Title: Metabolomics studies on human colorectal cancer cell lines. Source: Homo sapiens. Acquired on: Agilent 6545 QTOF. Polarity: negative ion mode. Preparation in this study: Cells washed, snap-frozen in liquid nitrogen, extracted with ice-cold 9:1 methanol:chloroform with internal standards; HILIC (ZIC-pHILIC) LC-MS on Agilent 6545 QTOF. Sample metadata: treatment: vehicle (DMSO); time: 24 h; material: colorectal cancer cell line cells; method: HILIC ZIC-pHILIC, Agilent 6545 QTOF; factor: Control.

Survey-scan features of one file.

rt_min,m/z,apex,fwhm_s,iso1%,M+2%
16.91,327.130,3.0e3,7,-,-
16.92,182.074,8.1e3,21,-,-
16.92,103.072,3.8e3,22,-,-
16.92,351.093,3.7e3,12,-,-
16.92,320.009,2.9e3,11,-,-
16.92,143.043,2.6e3,14,-,-
16.92,247.441,1.9e3,5,-,-
16.93,417.095,9.2e3,3,36,-
16.93,193.052,2.6e3,34,-,-
16.94,175.061,3.6e3,53,-,-
16.94,208.020,2.4e3,25,-,-
16.94,373.087,2.2e3,12,-,-
16.94,115.018,2.0e3,16,-,-
16.95,331.000,2.2e3,37,-,-
16.98,191.072,4.0e3,21,-,-
16.98,366.130,3.8e3,13,-,-
16.98,520.129,2.5e3,12,-,-
16.99,329.111,3.8e3,9,-,-
17.00,168.044,6.8e3,23,-,-
17.00,193.035,4.4e3,26,-,-
17.00,308.074,2.9e3,9,-,-
17.00,100.041,2.6e3,21,-,-
17.01,129.019,3.4e3,25,-,-
17.01,138.001,2.6e3,38,-,-
17.01,519.141,2.6e3,14,-,-
17.01,344.999,2.4e3,22,-,-
17.02,315.080,8.9e3,14,16,-
17.02,130.064,4.5e3,16,-,-
17.02,320.024,3.5e3,19,-,-
17.02,300.048,3.3e3,16,-,-
17.02,1067.044,2.8e3,19,-,-
17.02,328.126,2.5e3,14,-,-
17.03,315.100,6.2e3,13,-,-
17.03,359.044,5.4e3,15,26,-
17.03,292.114,3.6e3,14,-,-
17.03,528.084,2.1e3,10,-,-
17.04,129.038,8.0e3,24,-,-
17.04,103.060,7.0e3,21,15,-
17.04,114.021,2.7e3,13,-,-
17.06,146.025,7.2e3,4,-,-
17.06,359.065,3.3e3,7,-,-
17.06,329.107,2.7e3,5,-,-
17.06,418.098,2.3e3,13,-,-
17.07,314.115,6.5e3,16,-,-
17.07,129.053,4.3e3,23,-,-
17.07,153.981,2.1e3,15,-,-
17.09,336.078,6.2e3,13,-,-
17.09,337.062,4.8e3,14,-,-
17.09,286.059,4.8e3,21,-,-
17.09,283.049,4.1e3,12,-,-
17.09,286.079,3.0e3,22,-,-
17.09,337.083,3.0e3,14,-,-
17.09,504.127,2.8e3,12,-,-
17.09,527.096,2.6e3,14,-,-
17.10,319.048,3.9e3,11,-,-
17.11,358.060,2.8e3,16,-,-
17.11,494.993,2.4e3,13,-,-
17.12,288.075,6.7e3,29,-,-
17.12,427.023,2.7e3,21,-,-
17.12,358.081,2.0e3,8,-,-
17.12,82.030,2.0e3,26,-,-
17.13,109.041,6.6e3,20,-,-
17.13,291.130,4.7e3,17,-,-
17.13,560.898,4.4e3,9,-,-
17.13,109.054,3.9e3,20,-,-
17.13,63.963,1.9e3,14,-,-
17.15,167.060,6.3e3,20,-,-
17.15,327.129,3.9e3,11,-,-
17.15,291.153,2.5e3,17,-,-
17.16,108.026,6.7e3,28,-,-
17.17,313.133,6.7e3,18,-,-
17.17,101.085,3.9e3,23,-,-
17.17,315.023,3.3e3,10,-,-
17.17,483.077,2.5e3,12,-,-
17.18,101.072,7.0e3,22,-,-
17.18,293.060,3.8e3,7,-,-
17.18,207.036,3.4e3,23,-,-
17.18,86.024,3.0e3,36,-,-
17.18,335.094,3.0e3,17,-,-
17.18,143.047,2.3e3,3,-,-
17.18,103.004,2.2e3,24,-,-
17.18,207.056,2.1e3,17,-,-
17.19,293.041,4.9e3,11,-,-
17.20,131.035,3.9e3,34,-,-
17.20,84.046,3.3e3,22,-,-
17.20,357.075,2.2e3,21,-,-
17.21,270.095,3.7e3,14,-,-
17.22,270.076,7.1e3,14,18,-
17.22,326.031,2.0e3,22,-,-
17.24,81.964,3.3e3,25,-,-
17.24,594.991,1.9e3,17,-,-
17.25,244.984,2.3e3,64,-,-
17.26,80.966,2.5e3,40,-,-
17.28,292.078,8.3e3,17,-,-
17.28,314.039,2.8e3,16,-,-
17.28,293.176,2.2e3,27,-,-
17.28,66.011,2.2e3,24,-,-
17.28,300.079,2.1e3,15,-,-
17.29,205.071,7.1e3,22,-,-
17.29,128.021,3.6e3,3,-,-
17.30,115.004,7.1e3,21,-,-
17.30,417.094,5.5e3,5,30,-
17.30,448.003,2.8e3,23,-,-
17.30,99.045,2.0e3,22,-,-
17.33,205.088,3.6e3,20,-,-
17.33,420.001,2.0e3,15,-,-
17.34,273.006,2.4e3,30,-,-
17.34,293.174,2.0e3,9,-,-
17.34,106.981,2.0e3,14,-,-
17.36,133.034,9.3e3,18,-,-
17.36,133.047,4.2e3,20,-,-
17.37,81.954,6.0e3,24,-,-
17.37,174.971,2.9e3,7,-,-
17.38,312.093,1.9e3,17,-,-
17.39,279.026,5.5e3,16,-,-
17.39,281.003,2.5e3,24,-,-
17.39,594.960,2.1e3,51,-,-
17.41,267.071,2.7e3,18,-,-
17.41,134.035,2.4e3,20,-,-
17.41,416.960,2.2e3,16,-,-
17.43,131.046,4.6e3,22,-,-
17.43,115.017,3.7e3,24,-,-
17.43,114.033,2.1e3,24,-,-
17.44,271.023,7.5e3,20,-,-
17.44,154.012,3.8e3,21,-,-
17.44,292.890,2.4e3,11,-,-
17.44,279.047,2.3e3,11,-,-
17.46,164.000,3.9e3,24,-,-
17.46,114.020,3.8e3,25,-,-
17.46,775.050,3.1e3,16,43,-
17.46,376.962,2.9e3,18,-,-
17.46,753.067,2.5e3,17,40,-
17.47,710.045,4.7e3,22,36,-
17.47,234.923,2.8e3,5,-,-
17.47,255.232,2.4e3,163,-,-
17.48,380.976,2.4e3,28,-,-
17.48,210.028,2.1e3,19,-,-
17.50,78.959,5.4e3,5,-,-
17.50,297.991,5.2e3,18,-,-
17.50,229.971,2.4e3,22,-,-
17.50,797.031,2.3e3,15,-,-
17.51,116.072,6.9e3,20,-,-
17.51,650.036,6.2e3,20,-,-
17.51,323.028,4.2e3,16,-,-
17.51,335.934,3.9e3,21,-,-
17.51,128.021,3.8e3,81,-,-
17.51,116.085,3.3e3,20,-,-
17.51,131.060,2.7e3,16,-,-
17.52,632.068,2.6e3,17,-,-
17.53,208.985,5.8e3,20,-,-
17.53,613.138,4.5e3,19,-,-
17.53,269.963,2.4e3,24,-,-
17.53,357.934,2.0e3,24,-,-
17.53,170.999,2.0e3,14,-,-
17.53,255.232,1.9e3,9,-,-
17.54,209.002,3.1e3,17,-,-
17.55,629.086,2.0e3,7,-,-
17.56,156.946,5.0e3,20,-,-
17.56,156.959,3.1e3,7,-,-
17.56,629.057,3.1e3,20,39,-
17.57,86.012,4.3e3,206,-,-
17.57,155.963,3.0e3,22,-,-
17.59,755.999,2.1e3,22,-,-
17.59,170.997,1.9e3,15,-,-
17.61,672.018,4.8e3,15,24,-
17.62,441.899,3.1e3,16,-,-
17.62,233.942,3.1e3,22,-,-
17.62,352.097,2.6e3,8,-,-
17.62,79.004,2.3e3,11,-,-
17.63,234.925,3.3e3,13,-,-
17.63,234.941,2.1e3,7,-,-
17.64,310.901,3.1e3,20,-,-
17.64,331.001,2.1e3,32,-,-
17.65,214.914,2.4e3,76,-,-
17.66,154.037,2.9e3,55,-,-
17.70,112.040,3.8e3,24,-,-
17.71,147.044,7.2e3,20,-,-
17.71,156.947,4.8e3,33,-,-
17.71,112.054,2.0e3,25,-,-
17.73,214.066,9.0e3,20,-,-
17.73,292.911,2.6e3,31,-,-
17.73,444.997,2.0e3,7,-,-
17.73,325.185,2.0e3,22,-,-
17.74,129.034,2.0e3,23,-,-
17.75,73.030,3.8e3,18,-,-
17.75,99.022,2.9e3,12,-,-
17.75,73.041,2.3e3,20,-,-
17.77,129.019,4.2e3,22,-,-
17.79,99.009,4.7e3,18,-,-
17.80,144.975,3.4e3,46,-,-
17.82,307.113,2.3e3,20,-,-
17.82,506.856,2.2e3,7,-,-
17.83,560.899,3.7e3,4,-,-
17.84,234.940,2.1e3,3,-,-
17.89,603.986,2.0e3,5,-,-
17.91,139.015,1.9e3,104,-,-
17.92,400.867,9.5e3,70,-,-
17.92,294.923,6.8e3,19,-,-
17.92,394.998,2.3e3,11,-,-
17.94,400.890,4.4e3,18,-,-
